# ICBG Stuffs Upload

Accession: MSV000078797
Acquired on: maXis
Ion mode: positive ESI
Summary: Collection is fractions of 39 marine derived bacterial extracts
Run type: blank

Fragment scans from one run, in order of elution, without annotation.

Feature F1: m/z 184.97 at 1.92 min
{"mz_values": [88.96,106.97,117.54,120.96,124.97,133.98,134.48,136.94,142.98,145.96,155.46,156.99,171.94,180.91],
 "intensity_values": [29,27,24,29,53,100,60,24,24,24,26,25,26,25]}

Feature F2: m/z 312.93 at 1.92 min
{"mz_values": [54.82,91.36,230.89,248.89,254.41,258.90,259.90,260.91,276.91,284.92,291.92,294.92,300.92,312.92],
 "intensity_values": [21,24,19,22,19,100,29,28,39,24,24,39,20,21]}

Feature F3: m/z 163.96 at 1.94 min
{"mz_values": [88.95,96.98,97.96,98.96,106.97,116.97,124.97,125.47,133.98,134.48,134.94,138.96,142.99,163.96],
 "intensity_values": [53,45,88,46,48,42,38,45,100,39,77,46,62,41]}

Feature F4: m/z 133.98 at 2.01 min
{"mz_values": [74.98,83.90,88.47,88.95,89.45,116.93,116.99,124.97],
 "intensity_values": [50,38,15,33,35,100,5,43]}

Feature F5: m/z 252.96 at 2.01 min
{"mz_values": [80.57,89.35,150.26,174.99,198.93,200.92,208.92,216.94,217.94,228.94,234.95,235.94,236.96,239.94],
 "intensity_values": [19,19,18,23,83,20,31,26,23,27,100,16,17,18]}

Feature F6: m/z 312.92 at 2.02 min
{"mz_values": [111.14,213.91,228.92,232.93,236.87,252.91,258.90,260.90,272.87,276.91,276.91,277.91,294.92,312.93],
 "intensity_values": [34,26,34,28,28,30,55,29,32,50,100,27,62,29]}

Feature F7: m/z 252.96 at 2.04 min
{"mz_values": [120.95,180.92,191.95,198.92,198.98,208.92,216.94,217.92,223.91,226.95,234.95,235.00,236.95,252.95],
 "intensity_values": [23,54,23,60,22,28,71,22,24,23,100,25,25,31]}

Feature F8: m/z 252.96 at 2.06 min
{"mz_values": [77.54,100.99,116.38,198.92,200.93,208.92,212.91,213.42,216.94,217.94,234.95,236.95,240.95,252.96],
 "intensity_values": [14,15,16,100,14,24,15,14,39,19,67,26,15,36]}

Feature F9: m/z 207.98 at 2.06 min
{"mz_values": [106.64,106.76,120.95,132.90,132.96,134.81,134.96,145.32,159.49,162.98,168.92,172.04,186.93,194.99],
 "intensity_values": [47,66,100,41,41,48,46,45,70,44,45,44,42,44]}

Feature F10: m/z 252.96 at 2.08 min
{"mz_values": [50.46,183.21,184.97,190.95,198.93,198.96,208.92,216.94,217.93,218.94,230.93,234.95,234.99,236.94],
 "intensity_values": [20,21,22,22,74,37,25,56,28,22,20,100,22,35]}

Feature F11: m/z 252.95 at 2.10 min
{"mz_values": [45.47,73.06,121.54,126.82,180.92,198.93,199.93,200.92,216.94,219.67,232.99,234.95,236.99,252.97],
 "intensity_values": [30,19,19,24,48,100,39,27,55,19,24,83,22,44]}

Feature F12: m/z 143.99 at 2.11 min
{"mz_values": [65.28,82.23,88.95,95.44,97.96,103.06,104.94,116.93,116.95,119.95,120.95,125.47,133.98,134.94],
 "intensity_values": [32,53,52,38,49,25,33,39,48,16,47,52,100,94]}

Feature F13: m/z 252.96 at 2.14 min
{"mz_values": [168.93,180.92,183.91,185.90,194.91,198.81,198.93,203.91,216.94,217.94,233.93,234.95,236.95,252.95],
 "intensity_values": [18,23,25,18,20,18,51,28,63,26,16,100,20,24]}

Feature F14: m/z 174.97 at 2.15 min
{"mz_values": [47.25,62.14,86.89,115.97,119.28,120.96,124.97,133.98,138.95,140.96,143.95,143.98,156.96,174.97],
 "intensity_values": [19,18,19,19,22,45,34,38,64,23,20,20,100,25]}

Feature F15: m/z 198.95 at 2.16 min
{"mz_values": [85.34,96.06,103.26,111.02,115.65,116.94,117.94,120.95,138.95,140.96,156.96,158.96,158.97,174.97],
 "intensity_values": [26,22,26,24,22,22,22,26,46,23,100,22,32,58]}

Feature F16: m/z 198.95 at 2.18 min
{"mz_values": [74.50,78.75,116.93,123.79,134.95,138.95,139.96,140.96,145.00,156.96,158.98,171.97,173.67,174.98],
 "intensity_values": [25,27,27,23,27,100,23,63,31,57,25,24,25,84]}

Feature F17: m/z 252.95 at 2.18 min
{"mz_values": [114.60,120.95,131.03,165.90,175.20,198.93,208.92,215.95,216.94,217.93,234.95,235.97,236.95,252.95],
 "intensity_values": [21,29,22,21,22,98,27,26,50,39,100,23,32,47]}

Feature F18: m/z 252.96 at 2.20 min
{"mz_values": [132.52,147.96,158.93,180.91,182.93,194.94,198.00,198.92,216.94,217.93,218.94,234.95,236.95,252.95],
 "intensity_values": [16,19,16,19,16,16,17,39,69,25,16,100,24,56]}

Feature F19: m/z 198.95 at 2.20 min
{"mz_values": [90.17,134.94,138.99,140.96,156.96,157.96,158.78,166.95,168.93,174.97,175.97,176.97,180.92,192.99],
 "intensity_values": [31,46,43,37,89,30,36,33,30,100,31,45,31,31]}

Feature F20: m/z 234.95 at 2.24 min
{"mz_values": [101.53,116.94,132.91,134.98,143.95,146.91,161.96,182.92,198.93,200.92,208.93,216.94,216.95,234.94],
 "intensity_values": [37,36,68,35,43,35,41,36,89,54,100,45,41,74]}

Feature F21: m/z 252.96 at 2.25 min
{"mz_values": [49.25,146.98,156.35,173.15,180.92,181.92,198.93,200.92,214.36,216.94,218.93,234.95,236.95,252.95],
 "intensity_values": [15,14,15,14,19,14,27,16,14,17,14,100,16,29]}

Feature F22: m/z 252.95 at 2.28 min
{"mz_values": [134.94,157.98,164.96,178.33,180.93,182.94,198.93,200.92,207.95,216.94,218.94,230.92,234.95,235.87],
 "intensity_values": [22,24,27,28,24,24,85,46,24,93,42,23,100,31]}

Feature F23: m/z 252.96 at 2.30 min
{"mz_values": [167.92,174.99,177.62,180.92,183.91,198.93,200.55,200.92,208.93,212.94,216.93,216.97,234.95,252.95],
 "intensity_values": [18,19,20,19,43,78,19,26,20,20,44,19,100,21]}

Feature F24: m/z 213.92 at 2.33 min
{"mz_values": [115.97,116.47,124.97,125.97,125.99,133.98,142.99,146.48,154.96,156.96,163.96,172.97,174.98,194.91],
 "intensity_values": [68,37,36,31,30,100,60,32,36,52,30,36,62,33]}

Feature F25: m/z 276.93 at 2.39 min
{"mz_values": [116.94,170.92,170.96,198.94,209.44,212.92,215.44,216.94,218.93,226.91,230.95,234.95,249.94,252.96],
 "intensity_values": [35,29,29,62,31,29,29,59,34,28,29,100,29,27]}

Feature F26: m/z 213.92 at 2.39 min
{"mz_values": [88.95,89.46,91.77,107.46,115.97,124.97,125.45,125.98,133.98,134.48,136.95,138.93,158.99,203.94],
 "intensity_values": [44,43,37,44,33,51,34,33,100,63,38,33,36,38]}

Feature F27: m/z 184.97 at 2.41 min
{"mz_values": [88.95,97.96,106.96,107.47,111.05,115.97,124.97,125.97,133.89,133.98,142.99,156.97,172.97,184.96],
 "intensity_values": [32,29,74,30,31,100,43,55,28,46,39,49,36,28]}

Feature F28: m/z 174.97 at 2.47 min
{"mz_values": [55.88,98.46,106.97,112.68,115.97,116.93,120.95,138.95,142.99,147.58,153.74,156.96,163.96,174.97],
 "intensity_values": [28,30,26,28,28,48,39,90,28,28,28,100,28,66]}

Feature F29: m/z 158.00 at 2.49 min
{"mz_values": [54.15,88.95,89.45,97.96,104.96,106.96,110.09,115.98,116.93,133.98,134.49,134.94,142.99,143.48],
 "intensity_values": [35,44,30,24,27,27,26,23,23,100,30,47,29,28]}

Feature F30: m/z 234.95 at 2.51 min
{"mz_values": [77.38,93.07,138.95,150.92,166.93,168.92,178.93,198.94,200.92,200.95,216.94,222.92,222.95,234.95],
 "intensity_values": [53,42,43,47,48,72,43,100,43,86,86,44,44,88]}

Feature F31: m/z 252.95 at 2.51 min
{"mz_values": [55.19,88.83,110.18,120.96,149.89,182.95,189.68,198.92,200.92,208.93,216.93,234.95,235.00,241.94],
 "intensity_values": [21,19,17,17,17,21,18,71,23,34,50,100,19,20]}

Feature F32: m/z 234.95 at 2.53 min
{"mz_values": [80.62,112.95,133.98,146.59,154.12,156.97,162.91,183.92,183.96,197.94,198.93,200.91,216.94,234.95],
 "intensity_values": [32,30,32,35,34,32,35,59,34,49,75,32,59,100]}

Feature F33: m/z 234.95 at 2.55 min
{"mz_values": [50.71,132.90,138.97,152.95,155.91,164.46,173.00,178.93,198.93,200.93,214.91,216.94,231.93,234.95],
 "intensity_values": [21,27,23,24,28,23,28,25,61,45,24,30,25,100]}

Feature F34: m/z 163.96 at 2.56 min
{"mz_values": [88.96,97.96,106.97,107.02,112.95,116.47,124.97,125.98,133.98,134.03,134.93,145.48,145.95,156.96],
 "intensity_values": [26,26,57,21,37,21,100,21,48,19,20,20,22,19]}

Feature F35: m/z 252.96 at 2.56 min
{"mz_values": [124.45,147.79,178.92,180.93,183.91,198.93,208.92,216.94,218.94,231.31,234.95,235.94,236.95,252.95],
 "intensity_values": [14,14,14,18,14,28,21,74,14,13,100,14,22,30]}

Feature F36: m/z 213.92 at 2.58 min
{"mz_values": [58.21,88.95,90.90,106.97,120.95,125.46,133.98,134.97,142.98,146.45,154.96,172.97,177.00,186.94],
 "intensity_values": [34,35,34,100,48,35,68,41,43,39,33,33,45,39]}

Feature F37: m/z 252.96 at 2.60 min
{"mz_values": [63.69,154.96,176.90,180.92,181.41,198.93,208.93,216.94,218.93,234.95,235.95,236.94,239.91,252.95],
 "intensity_values": [12,21,18,30,12,46,25,22,12,100,13,14,12,16]}

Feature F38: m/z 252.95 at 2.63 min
{"mz_values": [120.95,141.97,160.90,168.93,172.97,180.91,198.93,199.93,200.92,208.92,216.93,234.95,236.95,252.95],
 "intensity_values": [15,16,15,15,22,15,67,39,15,15,34,100,30,17]}

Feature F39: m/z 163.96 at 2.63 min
{"mz_values": [52.99,89.95,97.95,99.96,106.96,107.96,115.97,118.95,120.08,124.97,125.97,133.98,134.94,145.49],
 "intensity_values": [31,31,33,31,37,28,96,31,28,100,27,80,28,32]}

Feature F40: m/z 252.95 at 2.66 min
{"mz_values": [45.32,50.91,138.96,163.96,180.20,180.92,198.89,198.93,216.94,217.93,234.95,236.88,236.95,252.95],
 "intensity_values": [17,19,18,19,25,17,17,44,68,25,100,22,28,46]}

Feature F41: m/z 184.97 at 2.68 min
{"mz_values": [63.01,90.95,116.93,119.44,124.97,133.98,134.48,137.06,137.47,138.96,142.99,143.94,146.95,172.96],
 "intensity_values": [25,25,31,27,58,100,44,25,26,42,49,25,28,26]}

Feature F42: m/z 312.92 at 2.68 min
{"mz_values": [134.96,154.43,243.91,258.88,260.90,261.43,270.92,276.91,292.93,294.92,295.92,295.95,296.90,300.91],
 "intensity_values": [31,43,38,45,36,34,34,41,35,100,32,32,42,34]}

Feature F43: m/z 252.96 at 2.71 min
{"mz_values": [94.61,108.52,167.03,180.92,183.93,193.89,198.93,208.93,216.94,217.93,230.92,234.95,235.96,242.92],
 "intensity_values": [19,21,22,22,19,20,74,26,100,37,20,60,19,19]}

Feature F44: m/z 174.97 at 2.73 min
{"mz_values": [63.38,82.20,97.96,106.96,121.35,133.98,138.95,138.97,140.96,145.95,156.97,158.97,172.97,174.97],
 "intensity_values": [33,28,37,52,29,35,77,35,55,29,88,72,35,100]}

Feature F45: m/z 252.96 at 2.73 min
{"mz_values": [59.94,71.11,78.55,102.86,118.64,151.94,198.92,200.92,203.91,208.93,216.94,225.04,234.95,235.95],
 "intensity_values": [16,16,23,16,17,17,49,27,17,22,76,18,100,25]}

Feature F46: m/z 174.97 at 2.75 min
{"mz_values": [47.43,56.74,97.28,106.96,116.96,120.96,125.47,134.94,138.95,140.95,149.94,156.96,158.97,174.97],
 "intensity_values": [24,22,21,25,27,27,38,24,100,36,25,38,45,63]}

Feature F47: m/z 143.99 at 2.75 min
{"mz_values": [88.95,97.96,106.96,115.97,116.47,116.94,120.94,133.98,134.94,143.98],
 "intensity_values": [46,100,38,43,60,20,40,40,42,43]}

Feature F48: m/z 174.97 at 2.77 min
{"mz_values": [51.77,56.68,67.34,88.95,120.96,122.95,138.95,138.97,140.87,142.99,156.96,157.96,170.96,174.97],
 "intensity_values": [26,23,24,31,26,25,26,30,27,33,72,25,48,100]}

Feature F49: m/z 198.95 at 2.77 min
{"mz_values": [61.21,96.23,98.13,116.99,123.60,128.95,131.98,138.95,140.96,156.96,158.97,160.91,174.97,198.93],
 "intensity_values": [31,26,37,26,27,26,29,69,43,100,53,28,81,26]}

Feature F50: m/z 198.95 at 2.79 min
{"mz_values": [80.78,120.95,122.96,138.95,140.96,145.97,156.96,157.96,158.97,164.30,168.92,174.97,176.98,192.98],
 "intensity_values": [19,22,24,83,27,22,78,28,33,19,23,100,29,29]}

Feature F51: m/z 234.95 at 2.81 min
{"mz_values": [116.95,138.07,150.91,151.24,168.93,177.76,178.92,182.93,184.94,186.92,198.93,208.92,216.94,234.95],
 "intensity_values": [31,28,42,28,39,31,42,31,31,32,100,29,33,69]}

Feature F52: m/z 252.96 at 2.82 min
{"mz_values": [72.98,80.73,145.75,159.45,195.91,198.93,200.93,209.92,216.94,223.23,229.91,234.95,235.95,252.96],
 "intensity_values": [35,30,27,27,27,100,29,29,90,37,28,90,55,51]}

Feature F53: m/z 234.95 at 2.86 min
{"mz_values": [52.01,61.43,140.91,151.92,166.55,169.92,174.97,181.92,182.92,198.93,199.96,216.49,216.95,234.95],
 "intensity_values": [24,23,23,28,27,30,37,25,23,59,25,23,25,100]}

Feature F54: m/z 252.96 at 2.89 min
{"mz_values": [82.68,120.32,120.96,135.95,180.93,198.93,206.44,210.93,216.94,222.93,234.95,235.94,239.92,252.96],
 "intensity_values": [23,26,22,24,25,46,24,23,100,27,83,40,24,27]}

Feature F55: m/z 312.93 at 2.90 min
{"mz_values": [105.07,149.05,167.36,206.89,211.40,219.36,243.87,258.57,258.89,264.92,276.91,278.55,290.92,294.92],
 "intensity_values": [37,40,37,39,40,37,38,43,100,34,84,36,43,89]}

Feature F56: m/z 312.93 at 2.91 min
{"mz_values": [98.13,111.14,182.90,198.94,210.94,218.93,238.88,258.89,275.85,276.91,294.92,296.90,297.92,312.93],
 "intensity_values": [33,30,24,30,27,36,29,41,28,60,100,27,28,29]}

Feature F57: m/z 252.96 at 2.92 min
{"mz_values": [49.40,83.36,112.36,138.98,165.48,173.01,180.93,198.93,203.94,208.93,216.94,234.95,250.86,252.95],
 "intensity_values": [24,24,28,26,27,28,24,100,25,27,54,59,24,49]}

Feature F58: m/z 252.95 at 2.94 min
{"mz_values": [138.96,176.94,185.91,198.93,200.91,209.77,211.07,211.92,216.94,218.93,234.95,236.95,237.96,252.96],
 "intensity_values": [45,29,31,72,32,30,29,29,100,60,79,54,28,51]}

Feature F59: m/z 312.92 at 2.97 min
{"mz_values": [184.94,189.03,198.93,198.94,214.95,221.87,239.95,258.90,259.89,263.92,276.91,276.96,278.90,296.90],
 "intensity_values": [38,49,46,52,51,37,47,100,37,38,70,47,67,68]}

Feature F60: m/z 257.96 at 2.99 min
{"mz_values": [94.42,124.97,137.05,145.96,161.96,179.92,186.94,200.91,200.94,216.92,218.95,234.93,234.96,236.95],
 "intensity_values": [48,53,75,51,62,48,56,53,53,51,58,100,63,88]}

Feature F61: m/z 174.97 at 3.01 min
{"mz_values": [81.99,89.96,92.35,97.97,116.93,124.98,129.58,138.95,138.95,140.96,143.99,156.96,158.97,174.97],
 "intensity_values": [29,31,23,22,26,51,24,24,40,26,35,100,32,37]}

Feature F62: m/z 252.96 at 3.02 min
{"mz_values": [109.32,120.96,156.97,182.92,198.93,200.92,208.92,216.94,221.93,225.95,230.93,234.95,236.94,252.98],
 "intensity_values": [28,29,44,28,88,52,39,40,29,32,30,100,55,30]}

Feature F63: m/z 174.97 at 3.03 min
{"mz_values": [90.99,97.96,106.96,116.98,125.02,127.94,136.98,138.44,138.95,140.95,144.00,156.97,161.08,172.97],
 "intensity_values": [31,33,32,41,31,41,35,43,67,32,34,100,33,38]}

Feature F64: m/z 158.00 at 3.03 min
{"mz_values": [52.91,65.55,88.97,106.99,115.97,116.93,116.96,117.47,120.94,133.98,134.48,142.98,143.48,143.98],
 "intensity_values": [28,26,26,61,84,26,31,27,21,100,22,34,21,28]}

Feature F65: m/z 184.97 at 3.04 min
{"mz_values": [70.76,88.95,89.46,97.96,98.96,106.97,115.97,116.47,120.97,122.98,125.97,133.98,134.49,173.97],
 "intensity_values": [29,27,25,61,24,41,54,26,25,28,33,100,32,28]}

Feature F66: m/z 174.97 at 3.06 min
{"mz_values": [80.87,95.56,107.46,116.93,120.95,133.98,134.48,136.94,138.95,152.96,156.96,158.96,165.59,174.97],
 "intensity_values": [39,46,34,35,37,38,40,40,94,54,100,56,40,84]}

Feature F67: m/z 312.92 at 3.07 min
{"mz_values": [225.90,245.86,246.90,250.92,258.91,260.91,276.90,277.91,283.72,286.90,291.41,294.92,299.90,300.39],
 "intensity_values": [56,56,44,62,49,57,93,100,46,44,49,65,48,53]}

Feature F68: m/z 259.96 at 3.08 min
{"mz_values": [47.23,48.54,97.96,100.97,101.40,129.25,172.41,176.64,190.14,197.91,198.93,230.93,234.95,252.95],
 "intensity_values": [30,30,30,30,27,28,28,41,29,28,100,28,47,28]}

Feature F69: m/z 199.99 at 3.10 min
{"mz_values": [107.00,116.93,116.98,120.63,120.95,134.94,138.95,138.96,140.96,143.04,156.96,158.97,174.98,175.98],
 "intensity_values": [26,31,23,23,40,29,37,46,41,23,100,59,99,28]}

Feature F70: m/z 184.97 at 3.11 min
{"mz_values": [73.34,97.96,108.34,115.97,120.95,121.02,124.98,133.98,134.94,136.94,138.96,142.98,156.96,173.07],
 "intensity_values": [22,29,18,21,21,16,38,100,16,15,26,17,17,18]}

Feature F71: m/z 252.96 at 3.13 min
{"mz_values": [50.21,71.38,167.92,180.92,181.92,191.92,198.93,208.92,214.56,216.94,216.96,230.93,234.95,235.95],
 "intensity_values": [24,24,22,56,24,21,88,22,25,63,52,29,100,29]}

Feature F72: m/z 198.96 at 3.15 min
{"mz_values": [97.97,100.44,103.02,120.94,122.35,124.94,138.95,140.96,146.97,155.96,156.96,174.98,178.95,191.93],
 "intensity_values": [30,32,29,30,34,29,100,32,34,32,55,80,30,29]}

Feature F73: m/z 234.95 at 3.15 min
{"mz_values": [66.30,106.97,133.98,157.95,185.92,186.94,198.93,201.93,208.93,208.95,216.94,217.82,217.94,234.95],
 "intensity_values": [35,51,47,44,40,48,92,37,43,40,100,46,59,36]}

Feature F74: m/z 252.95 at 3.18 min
{"mz_values": [112.05,156.97,180.92,183.93,186.40,188.35,198.92,200.92,201.95,202.95,204.70,216.94,230.93,234.95],
 "intensity_values": [18,19,40,18,18,18,61,36,24,20,18,25,18,100]}

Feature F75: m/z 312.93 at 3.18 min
{"mz_values": [156.88,190.04,223.65,230.89,230.93,236.40,249.90,251.98,258.90,260.88,270.92,276.91,298.89,312.93],
 "intensity_values": [29,27,26,31,31,26,29,27,30,35,26,100,42,27]}

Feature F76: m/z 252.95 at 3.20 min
{"mz_values": [72.77,168.43,172.97,194.93,198.93,199.72,199.92,216.94,218.92,219.94,234.95,239.93,252.95,252.99],
 "intensity_values": [25,25,33,26,79,26,25,100,25,29,82,26,44,27]}

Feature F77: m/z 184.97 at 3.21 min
{"mz_values": [106.97,109.64,115.97,116.93,117.97,120.95,124.97,133.98,134.00,134.48,136.94,142.93,142.98,145.95],
 "intensity_values": [46,34,38,40,32,54,71,100,34,36,33,32,86,45]}

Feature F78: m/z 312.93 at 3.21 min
{"mz_values": [163.89,204.90,236.87,242.91,243.92,252.01,258.89,260.89,276.91,277.93,278.91,294.92,295.92,312.93],
 "intensity_values": [35,26,24,24,28,25,40,39,100,27,47,66,41,43]}

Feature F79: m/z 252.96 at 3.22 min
{"mz_values": [77.71,108.35,150.68,164.93,172.41,181.92,183.91,192.94,198.93,199.94,216.94,234.95,239.92,252.94],
 "intensity_values": [21,20,19,23,23,19,20,23,84,35,100,82,21,32]}

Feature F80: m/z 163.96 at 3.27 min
{"mz_values": [88.95,106.97,113.03,115.96,116.93,124.97,126.24,133.98,138.97,143.48,144.05,145.68,149.15,156.96],
 "intensity_values": [37,29,8,25,23,25,10,100,18,28,15,11,7,18]}

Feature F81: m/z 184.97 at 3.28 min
{"mz_values": [45.93,88.95,97.96,107.46,115.97,124.97,127.94,128.06,131.01,133.98,138.96,142.98,143.98,162.97],
 "intensity_values": [38,43,37,51,72,46,38,39,41,100,38,42,38,45]}

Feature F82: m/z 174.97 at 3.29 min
{"mz_values": [58.12,86.22,116.53,120.96,122.95,133.98,134.94,138.95,142.99,146.96,156.96,164.46,166.96,174.97],
 "intensity_values": [36,49,37,51,34,43,64,67,42,37,100,34,45,63]}

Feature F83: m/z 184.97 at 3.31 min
{"mz_values": [96.70,97.96,97.96,105.08,106.96,115.97,124.97,125.97,133.98,134.98,138.64,142.98,174.97,181.08],
 "intensity_values": [27,35,29,26,59,81,69,28,100,27,30,43,62,29]}

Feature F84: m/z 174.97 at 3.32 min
{"mz_values": [55.20,62.99,68.40,87.18,91.42,106.97,120.92,127.94,133.98,138.95,142.98,156.96,170.96,174.97],
 "intensity_values": [22,22,25,30,25,27,26,21,23,100,32,64,25,57]}

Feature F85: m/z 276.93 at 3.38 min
{"mz_values": [110.98,149.24,156.73,180.92,198.93,201.93,216.94,217.95,234.95,236.94,251.93,252.96,254.91,266.95],
 "intensity_values": [34,28,22,60,42,22,23,28,100,27,23,33,31,26]}

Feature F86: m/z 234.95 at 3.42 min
{"mz_values": [80.38,91.24,104.96,136.92,164.92,169.92,182.93,184.97,196.95,198.93,210.93,214.95,216.93,234.95],
 "intensity_values": [26,29,51,27,36,26,27,27,28,63,29,25,25,100]}

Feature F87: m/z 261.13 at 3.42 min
{"mz_values": [164.92,197.07,200.91,202.91,217.95,218.93,226.92,232.45,232.85,234.95,235.93,235.96,236.95,254.96],
 "intensity_values": [53,54,61,44,100,91,46,57,46,74,43,85,42,44]}

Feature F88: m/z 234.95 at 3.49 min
{"mz_values": [125.93,152.93,154.96,164.89,168.41,180.92,181.94,198.93,200.95,208.93,216.80,216.95,218.94,234.95],
 "intensity_values": [42,37,35,38,34,88,36,60,55,34,36,52,43,100]}

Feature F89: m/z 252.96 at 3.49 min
{"mz_values": [54.69,116.72,128.95,130.34,139.59,150.04,177.90,198.93,200.95,201.95,216.94,234.95,235.95,239.94],
 "intensity_values": [22,22,20,21,19,19,22,66,19,22,26,100,29,19]}

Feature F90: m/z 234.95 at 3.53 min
{"mz_values": [119.37,135.93,156.97,166.93,168.98,174.99,179.52,180.97,184.96,198.93,200.96,216.94,222.95,234.95],
 "intensity_values": [39,31,32,61,30,29,30,36,28,59,28,49,33,100]}

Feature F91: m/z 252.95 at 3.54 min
{"mz_values": [73.78,138.96,142.93,154.77,175.40,175.98,180.92,194.44,198.93,234.95,234.99,236.94,238.91,252.95],
 "intensity_values": [26,28,26,27,26,29,68,27,86,100,29,35,30,44]}
